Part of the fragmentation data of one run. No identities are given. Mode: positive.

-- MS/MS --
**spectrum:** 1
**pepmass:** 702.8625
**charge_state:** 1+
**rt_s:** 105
m/z;RA %
90.9770;8
158.9639;16
226.9510;100
294.9380;5
362.9256;16

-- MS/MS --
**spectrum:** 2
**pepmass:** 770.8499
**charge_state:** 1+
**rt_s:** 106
m/z;RA %
90.9770;9
158.9640;14
226.9510;100
294.9387;7
362.9259;25
430.9140;10

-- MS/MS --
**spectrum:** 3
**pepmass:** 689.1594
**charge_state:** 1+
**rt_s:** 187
m/z;RA %
219.0173;19
237.0277;36
341.0557;6
359.0646;21
363.0594;6
377.0760;10
387.0591;100
400.2672;5
405.0691;10

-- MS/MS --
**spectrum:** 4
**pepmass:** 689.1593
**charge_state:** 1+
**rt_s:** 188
m/z;RA %
219.0174;23
237.0277;32
359.0638;24
363.0590;8
377.0759;9
387.0592;100
405.0711;13

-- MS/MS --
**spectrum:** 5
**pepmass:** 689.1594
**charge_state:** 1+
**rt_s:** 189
m/z;RA %
219.0172;21
237.0280;37
359.0643;21
363.0595;7
377.0775;8
387.0590;100
405.0694;12

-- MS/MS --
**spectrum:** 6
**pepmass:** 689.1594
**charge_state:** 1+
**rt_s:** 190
m/z;RA %
56.8932;4
82.8760;5
130.9858;5
219.0176;19
237.0279;22
294.3394;6
337.3668;10
359.0644;16
387.0595;100
405.0704;17
523.4474;7

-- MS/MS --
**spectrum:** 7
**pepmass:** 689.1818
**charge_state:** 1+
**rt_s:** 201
m/z;RA %
71.0944;4
82.8828;6
152.0044;7
188.0704;100
205.0968;35
314.1244;6
337.2882;10
337.3299;15
379.8697;7
536.7691;7
644.1653;7
673.0045;6

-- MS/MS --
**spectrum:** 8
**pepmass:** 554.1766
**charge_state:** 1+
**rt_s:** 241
m/z;RA %
70.0657;53
112.0872;22
250.1177;17
384.1540;6
554.1757;100

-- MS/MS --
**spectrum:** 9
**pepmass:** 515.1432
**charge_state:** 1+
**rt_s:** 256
m/z;RA %
150.0087;4
205.9014;5
323.0798;100
337.3125;5
337.3469;10
341.0903;59
458.4109;4
469.1364;57

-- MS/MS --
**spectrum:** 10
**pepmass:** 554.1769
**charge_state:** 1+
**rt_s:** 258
m/z;RA %
66.8868;5
69.9257;5
70.0657;41
112.0872;13
250.1189;12
337.2958;10
337.3329;12
384.1528;10
554.1767;100

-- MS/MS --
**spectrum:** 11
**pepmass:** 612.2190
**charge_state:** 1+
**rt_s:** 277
m/z;RA %
70.0658;100
97.0826;6
112.0872;40
179.1771;6
250.1179;22
254.8839;6
466.4579;7
608.1141;7
612.2190;99

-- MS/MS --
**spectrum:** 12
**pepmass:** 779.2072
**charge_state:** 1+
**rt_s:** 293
m/z;RA %
323.0792;89
341.0905;60
365.0901;100
383.1003;23
409.0795;17

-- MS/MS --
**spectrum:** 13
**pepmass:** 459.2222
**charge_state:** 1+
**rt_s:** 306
m/z;RA %
95.0856;6
109.1014;32
119.0858;20
121.1010;7
123.0807;3
127.0390;5
133.1010;10
135.1168;55
137.0955;6
175.1478;30
193.1586;48
211.1691;49
347.0953;10
459.2193;100

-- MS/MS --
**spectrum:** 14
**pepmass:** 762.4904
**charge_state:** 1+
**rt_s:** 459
m/z;RA %
137.0594;17
184.0730;25
185.0768;4
203.1791;5
231.1741;8
249.1847;13
277.1794;100
295.1898;17
320.2213;6
351.2153;4
589.4454;77
621.4717;44

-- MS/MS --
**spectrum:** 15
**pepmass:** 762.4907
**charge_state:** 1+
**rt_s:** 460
m/z;RA %
137.0596;16
184.0733;23
185.0761;4
203.1799;4
231.1740;9
249.1847;13
277.1794;100
295.1899;18
320.2221;5
351.2161;5
589.4456;73
621.4716;48

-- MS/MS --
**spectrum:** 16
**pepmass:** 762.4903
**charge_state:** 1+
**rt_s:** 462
m/z;RA %
111.0445;4
137.0595;17
184.0730;24
185.0769;4
231.1748;8
249.1850;15
277.1795;100
295.1901;18
320.2209;7
589.4451;72
621.4718;44

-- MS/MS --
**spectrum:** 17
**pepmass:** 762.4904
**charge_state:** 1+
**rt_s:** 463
m/z;RA %
111.0443;4
137.0597;20
184.0731;33
185.0766;6
203.1787;6
231.1741;10
249.1848;14
277.1795;100
295.1896;19
320.2220;7
351.2155;4
589.4456;67
621.4709;41

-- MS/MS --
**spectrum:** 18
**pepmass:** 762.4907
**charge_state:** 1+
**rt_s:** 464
m/z;RA %
95.0861;4
137.0597;15
184.0730;48
185.0767;8
231.1737;8
249.1843;15
277.1794;100
295.1898;19
320.2209;7
351.2166;5
589.4451;72
621.4725;53

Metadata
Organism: Crassula rupestris
Mass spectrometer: Orbitrap Fusion
Setting: botanical garden, adult live plants
Material: flower
Data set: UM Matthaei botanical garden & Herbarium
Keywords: Plant peptides
MassIVE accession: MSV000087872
